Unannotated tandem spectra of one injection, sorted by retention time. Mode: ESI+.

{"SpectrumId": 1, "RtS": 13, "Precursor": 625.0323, "ions": [[289.943, 2], [331.953, 3], [393.970, 6], [413.976, 3], [415.970, 3], [455.987, 5], [475.994, 5], [477.988, 8], [540.005, 16], [541.010, 5], [558.016, 6], [622.028, 100], [623.030, 34]]}

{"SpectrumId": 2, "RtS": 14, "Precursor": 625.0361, "ions": [[289.943, 2], [331.954, 3], [351.959, 2], [393.972, 5], [413.976, 3], [415.973, 3], [455.987, 4], [457.978, 2], [475.993, 4], [477.989, 7], [540.005, 16], [541.011, 4], [558.017, 5], [622.029, 100], [623.032, 35]]}

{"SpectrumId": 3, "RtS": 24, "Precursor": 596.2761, "ions": [[138.054, 16], [186.074, 8], [204.086, 8], [211.106, 9], [225.121, 8], [232.116, 12], [236.103, 7], [250.941, 8], [272.172, 12], [314.180, 16], [333.055, 9], [345.164, 11], [362.180, 9], [374.189, 7], [381.197, 10], [398.203, 18], [415.299, 8], [416.215, 8], [481.207, 7], [492.061, 7], [499.223, 20], [501.203, 13], [519.235, 10], [531.853, 8], [560.257, 15], [561.257, 13], [578.264, 15], [596.278, 100]]}

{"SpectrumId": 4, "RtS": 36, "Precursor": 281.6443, "ions": [[81.038, 4], [83.058, 4], [84.045, 4], [84.956, 4], [98.022, 4], [98.095, 4], [109.053, 5], [111.036, 4], [113.074, 4], [135.030, 11], [137.047, 6], [138.052, 8], [138.100, 4], [140.087, 4], [144.047, 4], [146.972, 4], [151.016, 4], [151.059, 7], [151.127, 4], [151.985, 4], [152.056, 100], [153.039, 18], [156.071, 4], [157.108, 5], [202.070, 4], [209.021, 5], [209.104, 6], [227.107, 4]]}

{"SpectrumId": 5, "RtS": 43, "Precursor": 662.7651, "ions": [[108.043, 10], [121.026, 19], [126.053, 17], [138.054, 26], [150.053, 12], [151.037, 18], [166.050, 12], [167.032, 45], [168.064, 14], [179.035, 11], [186.076, 39], [187.080, 12], [189.088, 19], [189.122, 19], [196.064, 13], [197.043, 43], [204.086, 32], [214.071, 13], [232.081, 11], [256.080, 16], [270.145, 17], [274.090, 100], [275.092, 18], [288.155, 14], [292.101, 40], [303.102, 11], [348.104, 12], [377.198, 19]]}

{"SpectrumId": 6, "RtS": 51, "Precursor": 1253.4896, "ions": [[126.055, 16], [138.056, 21], [139.056, 7], [161.098, 9], [167.034, 7], [168.065, 25], [169.067, 7], [186.075, 38], [189.087, 11], [197.048, 10], [204.087, 100], [205.089, 13], [244.135, 9], [274.091, 58], [275.095, 12], [292.102, 54], [306.164, 25], [307.170, 9], [348.103, 14], [366.137, 23], [495.180, 23], [509.245, 24], [510.250, 10], [529.191, 10], [657.236, 15], [800.337, 21], [801.346, 12], [948.324, 12]]}

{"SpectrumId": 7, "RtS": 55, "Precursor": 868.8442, "ions": [[126.054, 11], [138.057, 12], [144.066, 7], [167.034, 23], [168.064, 8], [179.032, 11], [186.076, 12], [196.063, 10], [197.044, 15], [199.105, 8], [204.086, 23], [214.071, 11], [215.055, 9], [217.118, 15], [256.076, 12], [274.091, 100], [275.094, 10], [292.103, 31], [366.143, 7], [369.176, 8], [385.171, 8], [537.237, 6], [555.240, 27], [573.249, 21], [574.251, 8], [603.294, 10], [789.364, 22], [790.366, 14]]}

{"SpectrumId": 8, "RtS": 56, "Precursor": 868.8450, "ions": [[121.028, 11], [126.054, 7], [138.056, 10], [166.049, 6], [167.034, 19], [171.109, 7], [179.032, 7], [186.075, 10], [196.063, 9], [197.044, 25], [199.107, 7], [204.085, 25], [215.053, 6], [217.117, 18], [232.080, 9], [256.078, 12], [274.092, 100], [275.094, 14], [292.102, 35], [369.171, 6], [387.189, 6], [537.228, 10], [555.236, 17], [573.250, 30], [574.257, 7], [603.299, 18], [789.360, 27], [790.370, 14]]}

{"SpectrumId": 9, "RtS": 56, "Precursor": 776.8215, "ions": [[121.031, 26], [138.056, 21], [151.038, 11], [166.049, 13], [167.034, 30], [168.065, 14], [178.052, 11], [179.034, 17], [186.077, 14], [196.061, 12], [197.044, 26], [204.088, 32], [215.055, 11], [229.118, 20], [232.080, 10], [238.073, 11], [256.080, 15], [274.090, 100], [275.094, 13], [292.102, 29], [366.138, 13], [381.170, 12], [399.186, 26], [488.269, 10], [498.255, 18], [516.269, 29], [605.314, 27], [606.317, 17]]}

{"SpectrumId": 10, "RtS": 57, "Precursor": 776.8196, "ions": [[121.027, 13], [126.055, 11], [138.056, 10], [151.038, 9], [167.033, 32], [168.066, 8], [179.035, 11], [186.075, 7], [196.059, 9], [197.045, 16], [201.124, 8], [204.087, 22], [214.072, 9], [215.054, 8], [229.115, 8], [232.081, 9], [256.081, 12], [274.049, 8], [274.091, 100], [275.093, 13], [292.099, 24], [399.186, 13], [417.195, 10], [498.251, 14], [516.262, 21], [517.263, 9], [605.313, 32], [606.315, 13]]}

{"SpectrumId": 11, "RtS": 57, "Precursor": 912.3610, "ions": [[121.026, 7], [126.051, 6], [154.050, 6], [166.051, 10], [167.032, 16], [172.057, 5], [179.033, 10], [186.074, 13], [197.045, 15], [204.086, 20], [214.069, 5], [215.056, 10], [217.118, 9], [232.083, 9], [256.080, 8], [274.092, 100], [275.097, 10], [292.103, 30], [366.138, 7], [559.227, 12], [603.295, 7], [624.249, 9], [625.258, 8], [642.276, 12], [660.286, 23], [661.287, 13], [876.393, 35], [877.390, 8]]}

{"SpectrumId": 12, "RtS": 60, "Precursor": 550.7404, "ions": [[98.057, 12], [121.027, 40], [122.032, 12], [126.053, 19], [138.056, 22], [140.071, 17], [144.063, 10], [151.038, 17], [154.050, 9], [167.030, 26], [179.034, 12], [186.075, 19], [187.142, 10], [196.061, 9], [197.040, 20], [202.120, 16], [204.084, 12], [212.104, 23], [215.053, 12], [215.138, 100], [216.140, 12], [230.071, 9], [230.109, 10], [232.079, 10], [256.080, 9], [267.087, 8], [274.094, 18], [292.103, 14]]}

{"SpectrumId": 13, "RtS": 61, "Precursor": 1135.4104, "ions": [[121.028, 8], [138.055, 21], [167.036, 17], [168.063, 39], [179.035, 6], [186.076, 14], [197.045, 9], [204.087, 69], [205.091, 13], [214.071, 6], [227.103, 6], [256.086, 8], [274.091, 100], [275.095, 9], [292.103, 42], [293.102, 10], [321.142, 6], [366.138, 66], [367.140, 16], [528.195, 13], [657.230, 23], [658.240, 8], [690.246, 7], [857.310, 7], [858.322, 6], [874.355, 8], [1077.427, 13], [1078.421, 9]]}

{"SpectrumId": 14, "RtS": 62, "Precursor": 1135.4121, "ions": [[121.021, 7], [138.056, 30], [163.057, 6], [167.034, 8], [168.064, 22], [169.066, 6], [179.037, 11], [186.075, 18], [197.046, 10], [204.086, 97], [205.090, 13], [206.088, 6], [215.134, 8], [256.083, 6], [274.091, 100], [275.098, 15], [276.097, 7], [292.101, 55], [293.107, 7], [366.139, 48], [367.140, 14], [454.142, 5], [632.224, 6], [657.233, 23], [658.231, 8], [690.236, 7], [857.325, 15], [1077.417, 8]]}

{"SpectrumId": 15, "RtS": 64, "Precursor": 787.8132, "ions": [[84.045, 17], [121.028, 24], [126.055, 15], [138.056, 17], [151.040, 14], [167.034, 33], [173.125, 20], [179.035, 33], [186.076, 23], [196.056, 15], [197.044, 33], [201.122, 13], [204.086, 40], [215.054, 13], [229.116, 28], [232.081, 32], [256.083, 22], [270.144, 16], [274.091, 100], [275.095, 17], [292.103, 33], [314.083, 16], [366.138, 22], [399.193, 14], [498.246, 26], [516.269, 19], [605.311, 35], [627.294, 16]]}

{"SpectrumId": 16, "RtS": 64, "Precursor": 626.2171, "ions": [[121.027, 8], [138.050, 6], [166.051, 4], [167.033, 6], [173.094, 5], [179.036, 6], [197.047, 5], [232.083, 6], [256.088, 5], [269.944, 6], [274.092, 17], [287.940, 9], [292.098, 5], [310.926, 5], [349.970, 5], [352.958, 5], [393.980, 5], [394.975, 9], [397.972, 4], [456.988, 5], [477.986, 6], [478.986, 9], [541.008, 17], [542.009, 9], [558.021, 4], [622.027, 11], [623.031, 100], [624.033, 52]]}

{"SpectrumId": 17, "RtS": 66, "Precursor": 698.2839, "ions": [[121.028, 32], [144.066, 16], [154.049, 11], [166.052, 12], [167.032, 34], [168.066, 13], [172.062, 14], [178.051, 12], [182.040, 20], [186.073, 15], [196.061, 11], [197.044, 24], [199.071, 13], [204.086, 20], [214.072, 14], [215.055, 22], [215.139, 23], [216.097, 16], [232.079, 12], [234.106, 22], [236.112, 12], [256.086, 22], [274.091, 100], [275.098, 12], [292.104, 24], [329.183, 13], [448.237, 24], [622.026, 11]]}

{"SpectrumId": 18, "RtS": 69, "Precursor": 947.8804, "ions": [[126.042, 19], [138.056, 25], [139.057, 16], [144.063, 18], [167.032, 15], [168.064, 17], [179.031, 13], [186.075, 30], [196.059, 11], [197.045, 24], [204.050, 15], [204.085, 22], [214.073, 13], [215.051, 17], [256.080, 13], [268.124, 12], [274.092, 100], [275.094, 19], [276.098, 13], [292.101, 47], [293.104, 17], [387.188, 16], [495.185, 12], [543.240, 12], [586.213, 11], [603.295, 13], [713.305, 18], [731.317, 19]]}

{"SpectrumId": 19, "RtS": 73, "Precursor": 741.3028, "ions": [[121.029, 20], [126.053, 17], [138.050, 14], [161.088, 17], [167.032, 20], [178.049, 25], [179.039, 17], [184.063, 17], [186.081, 34], [189.089, 30], [196.061, 19], [201.121, 20], [204.089, 26], [229.117, 14], [238.072, 13], [256.083, 23], [274.092, 100], [275.097, 30], [288.155, 16], [292.101, 39], [293.104, 13], [306.168, 21], [366.142, 14], [399.193, 25], [417.200, 38], [498.256, 23], [516.253, 15], [534.273, 46]]}

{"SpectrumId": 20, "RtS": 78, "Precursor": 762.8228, "ions": [[121.025, 18], [126.056, 17], [138.056, 14], [143.032, 12], [144.063, 19], [167.033, 15], [168.065, 20], [173.089, 12], [179.035, 16], [183.118, 11], [186.074, 22], [196.060, 12], [197.045, 17], [198.049, 12], [201.116, 13], [204.086, 25], [214.065, 15], [215.053, 26], [256.079, 13], [274.091, 100], [292.104, 13], [316.107, 12], [371.195, 11], [377.197, 15], [470.167, 14], [577.319, 31], [578.321, 17], [621.725, 11]]}

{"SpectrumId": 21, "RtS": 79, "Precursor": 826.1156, "ions": [[98.054, 2], [112.039, 3], [118.066, 3], [132.078, 3], [138.051, 3], [146.061, 6], [167.035, 4], [188.070, 54], [189.070, 10], [204.085, 7], [205.098, 14], [206.100, 4], [229.154, 5], [244.088, 2], [250.111, 2], [274.089, 7], [292.053, 3], [314.062, 3], [316.078, 3], [321.803, 3], [348.149, 3], [543.044, 3], [575.368, 3], [598.665, 3], [622.029, 100], [623.031, 18], [624.038, 4], [680.750, 3]]}

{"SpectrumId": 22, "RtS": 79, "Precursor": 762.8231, "ions": [[121.027, 12], [126.053, 9], [138.053, 10], [144.067, 10], [151.044, 10], [166.049, 17], [167.032, 42], [168.036, 9], [179.032, 19], [186.075, 25], [189.124, 14], [197.044, 23], [204.083, 30], [214.071, 13], [215.052, 12], [227.075, 10], [256.085, 23], [274.092, 100], [292.103, 22], [293.108, 16], [316.105, 11], [361.176, 12], [366.135, 11], [399.188, 10], [460.238, 21], [495.176, 11], [577.322, 33], [578.320, 17]]}

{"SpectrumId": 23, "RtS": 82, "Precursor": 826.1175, "ions": [[99.994, 2], [151.092, 2], [152.073, 2], [159.089, 3], [175.099, 2], [186.070, 3], [188.070, 45], [189.073, 5], [204.082, 8], [205.095, 21], [206.099, 2], [217.090, 2], [274.073, 3], [274.096, 5], [282.113, 2], [292.108, 2], [363.056, 2], [461.232, 3], [504.114, 3], [540.006, 8], [621.824, 2], [621.906, 3], [622.028, 100], [622.931, 2], [623.033, 15], [623.089, 4], [624.033, 5], [712.154, 2]]}

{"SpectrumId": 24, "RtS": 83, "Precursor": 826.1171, "ions": [[132.077, 3], [144.082, 3], [146.060, 4], [147.057, 2], [159.095, 5], [168.064, 3], [179.035, 2], [188.069, 39], [189.074, 8], [190.081, 2], [204.083, 9], [205.096, 11], [288.064, 2], [324.135, 4], [366.146, 2], [381.093, 2], [477.991, 3], [516.570, 2], [540.005, 2], [558.023, 3], [621.834, 3], [622.029, 100], [622.899, 2], [623.028, 15], [624.029, 5], [659.052, 2]]}

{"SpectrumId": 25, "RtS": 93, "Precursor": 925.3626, "ions": [[138.055, 10], [160.042, 22], [174.057, 7], [175.088, 17], [186.076, 12], [189.072, 10], [191.083, 12], [204.086, 37], [229.118, 10], [274.092, 38], [279.115, 9], [292.105, 25], [293.103, 7], [306.132, 7], [306.166, 20], [307.110, 38], [308.104, 8], [324.138, 100], [325.141, 19], [326.133, 7], [352.116, 9], [366.138, 10], [368.126, 23], [495.181, 14], [534.274, 50], [535.280, 17], [657.232, 6], [737.362, 10]]}

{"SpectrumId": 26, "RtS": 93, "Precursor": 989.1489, "ions": [[106.063, 11], [107.070, 4], [116.069, 5], [134.061, 4], [147.091, 7], [151.087, 8], [160.042, 8], [168.065, 7], [174.059, 20], [175.086, 15], [186.072, 4], [189.068, 8], [191.083, 10], [209.090, 12], [261.107, 7], [262.091, 6], [279.117, 15], [280.121, 5], [292.102, 4], [306.122, 5], [307.110, 53], [308.112, 5], [324.137, 100], [325.139, 28], [326.133, 6], [366.136, 4], [368.125, 42], [369.129, 6]]}

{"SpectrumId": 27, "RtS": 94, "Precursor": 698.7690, "ions": [[96.082, 13], [104.051, 12], [121.026, 21], [126.055, 16], [138.054, 15], [166.048, 13], [167.035, 22], [172.062, 14], [179.033, 19], [185.089, 13], [186.076, 42], [197.043, 23], [203.102, 24], [204.085, 33], [214.069, 12], [228.134, 15], [232.083, 17], [247.113, 18], [256.081, 24], [274.092, 100], [275.100, 21], [292.100, 34], [293.107, 12], [307.112, 15], [311.109, 14], [316.131, 37], [324.135, 30], [449.205, 19]]}

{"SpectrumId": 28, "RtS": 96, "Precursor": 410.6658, "ions": [[84.079, 27], [87.025, 29], [97.030, 15], [106.063, 16], [114.035, 66], [115.042, 15], [118.065, 19], [128.071, 38], [157.071, 12], [160.042, 100], [161.041, 17], [191.082, 13], [192.107, 12], [201.070, 13], [210.111, 14], [225.123, 87], [226.128, 14], [244.129, 12], [248.137, 15], [255.138, 15], [270.141, 17], [273.145, 50], [274.147, 22], [282.123, 13], [291.154, 22], [292.161, 16], [294.145, 24], [333.088, 13]]}

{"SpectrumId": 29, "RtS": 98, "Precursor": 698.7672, "ions": [[104.051, 8], [121.028, 15], [126.054, 15], [167.033, 27], [172.061, 7], [179.033, 13], [185.091, 11], [186.075, 17], [196.059, 15], [197.043, 26], [203.102, 12], [204.086, 28], [214.071, 11], [215.055, 9], [219.130, 9], [228.133, 10], [232.083, 8], [247.111, 15], [256.081, 16], [274.091, 100], [275.093, 18], [292.102, 29], [316.132, 16], [334.141, 7], [428.251, 8], [446.263, 13], [449.207, 15], [495.177, 8]]}

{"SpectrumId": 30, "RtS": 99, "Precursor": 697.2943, "ions": [[121.028, 9], [126.054, 14], [166.050, 8], [167.033, 20], [168.041, 7], [168.063, 7], [179.034, 12], [185.092, 7], [186.075, 9], [196.058, 10], [197.043, 21], [204.086, 25], [214.070, 11], [215.056, 11], [219.131, 10], [228.133, 12], [232.078, 8], [247.109, 11], [256.081, 10], [274.091, 100], [275.095, 17], [292.102, 33], [316.132, 11], [329.183, 8], [334.140, 7], [366.136, 7], [446.262, 13], [449.204, 11]]}

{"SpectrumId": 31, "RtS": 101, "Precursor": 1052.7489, "ions": [[121.027, 12], [126.055, 9], [138.056, 7], [144.064, 4], [151.039, 5], [166.050, 5], [167.034, 13], [168.066, 6], [179.033, 7], [186.076, 24], [197.046, 16], [204.085, 43], [214.069, 5], [215.053, 10], [232.079, 7], [238.072, 4], [256.083, 12], [274.092, 100], [275.094, 12], [292.100, 39], [293.105, 6], [324.135, 5], [366.137, 11], [367.141, 4], [495.181, 11], [657.237, 7], [731.322, 5], [1042.510, 4]]}

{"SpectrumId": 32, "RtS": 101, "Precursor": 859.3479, "ions": [[116.071, 9], [126.055, 24], [138.054, 22], [144.067, 12], [145.046, 9], [163.060, 24], [167.032, 9], [168.064, 22], [186.075, 26], [204.086, 100], [255.109, 22], [256.110, 9], [273.122, 9], [274.091, 18], [307.111, 13], [324.136, 13], [326.037, 10], [366.137, 23], [368.191, 11], [375.150, 9], [386.206, 14], [476.199, 10], [501.263, 17], [535.245, 9], [571.271, 14], [589.282, 15], [704.343, 22], [705.337, 9]]}

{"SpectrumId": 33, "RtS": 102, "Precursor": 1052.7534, "ions": [[121.029, 6], [126.053, 20], [138.055, 10], [144.064, 8], [167.033, 19], [168.047, 5], [168.066, 8], [178.051, 4], [179.034, 9], [186.074, 15], [196.059, 8], [197.045, 16], [204.086, 44], [205.088, 5], [214.068, 7], [215.055, 10], [238.068, 4], [274.091, 100], [275.094, 17], [292.102, 35], [316.104, 5], [366.139, 21], [495.179, 16], [496.180, 4], [530.286, 4], [657.235, 5], [731.318, 6], [732.332, 4]]}

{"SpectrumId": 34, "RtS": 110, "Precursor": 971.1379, "ions": [[100.074, 2], [106.065, 25], [107.066, 3], [160.043, 16], [164.053, 2], [174.055, 16], [175.058, 2], [191.082, 2], [192.047, 23], [193.051, 2], [211.071, 3], [305.094, 2], [333.090, 4], [350.116, 29], [351.119, 6], [622.029, 100], [623.031, 14], [624.033, 3]]}

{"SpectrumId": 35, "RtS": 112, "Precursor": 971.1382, "ions": [[106.064, 25], [107.067, 4], [126.053, 4], [160.042, 16], [161.044, 4], [164.054, 4], [167.034, 4], [168.065, 7], [174.055, 21], [186.075, 5], [191.084, 5], [192.048, 24], [204.086, 10], [211.071, 7], [274.091, 12], [275.095, 4], [292.101, 7], [295.079, 4], [312.101, 7], [333.091, 5], [350.115, 37], [351.115, 6], [377.144, 5], [415.217, 5], [471.135, 4], [622.028, 100], [623.031, 16], [624.035, 4]]}

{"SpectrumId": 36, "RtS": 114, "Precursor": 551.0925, "ions": [[106.064, 100], [110.071, 11], [120.078, 9], [138.056, 10], [144.062, 10], [146.059, 19], [160.042, 48], [173.069, 12], [174.056, 40], [191.081, 54], [201.065, 35], [209.075, 15], [213.065, 16], [217.064, 9], [233.129, 9], [238.053, 16], [241.060, 12], [249.069, 36], [259.070, 35], [260.071, 8], [267.079, 15], [277.062, 17], [278.048, 24], [294.085, 12], [295.075, 21], [312.101, 38], [333.089, 71], [334.092, 13]]}

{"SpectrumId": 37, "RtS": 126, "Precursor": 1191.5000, "ions": [[319.241, 3], [337.251, 14], [338.255, 4], [462.267, 100], [463.270, 39], [464.267, 9], [478.261, 6], [480.277, 87], [481.279, 30], [482.278, 7], [496.271, 3], [498.287, 79], [499.290, 26], [500.288, 7], [514.283, 3], [516.297, 18], [517.298, 5], [995.569, 3], [1013.578, 17], [1014.581, 9], [1015.577, 4], [1031.585, 15], [1032.592, 9], [1033.593, 4], [1093.536, 4], [1094.540, 3], [1111.539, 11], [1112.548, 6]]}

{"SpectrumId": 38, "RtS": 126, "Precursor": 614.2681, "ions": [[126.021, 9], [159.117, 3], [185.132, 2], [199.147, 3], [208.063, 8], [209.132, 6], [211.145, 2], [213.161, 3], [227.142, 8], [227.180, 3], [241.195, 3], [319.240, 13], [320.243, 4], [337.252, 37], [338.254, 10], [352.159, 3], [354.172, 3], [462.266, 100], [463.269, 27], [464.266, 9], [480.276, 15], [481.276, 5], [498.286, 5], [536.235, 3]]}

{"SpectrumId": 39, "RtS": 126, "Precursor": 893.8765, "ions": [[126.021, 4], [209.129, 2], [227.142, 3], [319.242, 6], [337.252, 23], [338.256, 9], [462.266, 100], [463.269, 33], [464.266, 9], [478.260, 4], [480.277, 41], [481.278, 11], [482.275, 4], [498.286, 30], [499.289, 11], [500.285, 3], [516.297, 6]]}

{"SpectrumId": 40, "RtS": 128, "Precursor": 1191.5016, "ions": [[141.100, 13], [191.087, 16], [215.131, 9], [243.091, 11], [319.199, 11], [319.247, 9], [337.257, 15], [338.260, 11], [355.257, 12], [356.258, 9], [364.187, 9], [430.239, 9], [462.268, 46], [463.267, 25], [464.282, 14], [465.272, 9], [480.276, 100], [481.277, 35], [482.283, 16], [494.253, 11], [495.774, 9], [498.288, 35], [499.285, 22], [516.297, 17], [1013.564, 13], [1031.588, 28], [1033.589, 10], [1111.543, 11]]}

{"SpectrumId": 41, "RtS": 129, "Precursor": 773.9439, "ions": [[126.021, 42], [128.018, 2], [159.116, 4], [161.133, 3], [175.148, 3], [199.148, 3], [208.063, 5], [209.132, 2], [288.127, 2], [314.141, 2], [319.242, 5], [337.251, 24], [338.255, 6], [355.262, 15], [356.265, 4], [450.267, 3], [462.266, 50], [463.270, 17], [464.265, 4], [480.277, 100], [481.280, 30], [482.277, 9], [498.286, 10], [499.290, 3]]}

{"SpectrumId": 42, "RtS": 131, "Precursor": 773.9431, "ions": [[126.021, 48], [128.017, 5], [159.116, 5], [161.133, 6], [173.131, 3], [175.146, 3], [199.148, 3], [208.063, 5], [319.241, 9], [325.253, 4], [335.233, 3], [337.251, 26], [338.256, 9], [353.244, 4], [355.261, 22], [356.265, 5], [450.265, 3], [462.266, 55], [463.267, 18], [464.265, 5], [478.260, 9], [480.276, 100], [481.279, 30], [482.275, 8], [496.268, 7], [497.271, 4], [498.286, 11], [499.289, 4]]}

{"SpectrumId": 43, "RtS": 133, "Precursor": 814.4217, "ions": [[126.022, 39], [208.061, 15], [227.138, 17], [255.113, 34], [283.162, 11], [299.135, 10], [301.116, 60], [302.118, 15], [303.133, 13], [309.205, 10], [319.239, 18], [335.234, 17], [337.251, 35], [338.256, 15], [355.264, 34], [460.249, 13], [461.243, 10], [462.265, 100], [463.269, 42], [464.274, 16], [478.259, 20], [480.273, 87], [481.276, 39], [496.275, 29], [498.288, 26], [502.266, 13], [514.282, 12], [521.261, 10]]}

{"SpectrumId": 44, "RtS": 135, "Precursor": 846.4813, "ions": [[126.020, 7], [208.063, 3], [209.132, 4], [211.146, 2], [213.162, 2], [227.141, 4], [267.173, 12], [285.185, 2], [295.240, 2], [313.178, 4], [319.242, 11], [320.244, 3], [331.189, 8], [332.190, 2], [337.251, 29], [338.255, 9], [339.260, 2], [352.154, 3], [354.172, 3], [462.266, 100], [463.270, 32], [464.267, 9], [480.275, 34], [481.280, 14], [482.280, 4], [498.288, 11], [499.295, 3], [516.300, 3]]}

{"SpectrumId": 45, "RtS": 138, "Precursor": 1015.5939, "ions": [[126.022, 9], [144.106, 4], [201.165, 4], [208.060, 4], [213.168, 3], [227.141, 3], [319.241, 9], [337.252, 36], [338.257, 12], [339.263, 4], [353.246, 3], [355.265, 3], [462.265, 100], [463.269, 43], [464.269, 14], [465.269, 5], [478.257, 5], [479.261, 5], [480.276, 54], [481.280, 24], [482.278, 7], [496.268, 4], [498.286, 22], [499.289, 8], [500.286, 5], [516.293, 9], [538.287, 4], [554.234, 3]]}

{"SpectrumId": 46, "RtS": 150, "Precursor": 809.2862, "ions": [[107.087, 6], [149.058, 6], [190.084, 6], [205.098, 9], [229.102, 8], [255.111, 8], [286.131, 12], [297.123, 6], [299.139, 100], [300.143, 26], [301.121, 12], [315.132, 10], [317.112, 8], [327.132, 12], [365.163, 6], [409.133, 10], [411.156, 12], [412.162, 6], [429.161, 6], [491.164, 9], [515.225, 12], [569.172, 6], [585.167, 7], [587.182, 6], [588.187, 11], [603.179, 6], [605.199, 7], [809.283, 62]]}

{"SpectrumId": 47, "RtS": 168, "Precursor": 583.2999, "ions": [[108.049, 3], [148.074, 5], [156.003, 3], [184.069, 4], [190.121, 4], [199.021, 5], [218.154, 100], [219.158, 19], [251.117, 3], [269.187, 3], [283.104, 3], [297.123, 4], [343.130, 10], [388.157, 3], [391.235, 7], [392.228, 3], [393.217, 3], [406.270, 3], [461.191, 3], [475.988, 5], [495.204, 6], [553.226, 4], [558.015, 7], [567.268, 3], [568.233, 4], [568.272, 4], [581.281, 3], [583.298, 4]]}

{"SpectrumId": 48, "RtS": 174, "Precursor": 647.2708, "ions": [[115.039, 3], [148.076, 5], [162.093, 4], [189.100, 5], [190.086, 7], [205.097, 8], [226.108, 3], [229.093, 4], [255.112, 9], [255.148, 4], [256.113, 4], [285.123, 4], [286.132, 7], [299.139, 100], [300.142, 27], [301.116, 13], [326.130, 4], [327.132, 9], [329.147, 5], [331.130, 4], [411.160, 5], [413.168, 5], [441.166, 16], [442.170, 6], [443.178, 11], [444.184, 5], [515.229, 4], [647.272, 30]]}

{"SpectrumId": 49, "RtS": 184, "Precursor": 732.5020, "ions": [[97.064, 2], [104.104, 4], [119.084, 2], [121.100, 2], [135.118, 3], [184.072, 17], [253.248, 2], [264.261, 2], [270.277, 6], [282.277, 24], [283.279, 6], [300.289, 25], [301.291, 4], [302.299, 2], [318.299, 100], [319.301, 26], [320.303, 2], [437.193, 2]]}

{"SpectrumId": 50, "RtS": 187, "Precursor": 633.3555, "ions": [[85.027, 9], [117.071, 18], [121.097, 11], [122.027, 20], [130.085, 14], [131.084, 23], [133.102, 10], [144.102, 17], [145.098, 11], [157.099, 10], [159.095, 9], [159.117, 9], [164.037, 22], [165.090, 20], [171.117, 10], [173.100, 10], [173.126, 15], [183.067, 13], [187.145, 10], [197.133, 21], [271.205, 10], [274.114, 16], [311.256, 12], [355.259, 8], [411.246, 9], [456.269, 12], [456.315, 11], [633.359, 100]]}

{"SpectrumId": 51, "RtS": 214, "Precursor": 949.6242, "ions": [[104.106, 18], [184.073, 56], [185.078, 4], [459.243, 2], [478.329, 7], [496.338, 100], [497.342, 32], [498.345, 4], [518.321, 4]]}

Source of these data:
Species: Mus musculus
MS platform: impact
Material: feces
Genotype: ApoE knockout
Study: ApoE-Knockout Mice Hypoxia Antibiotics
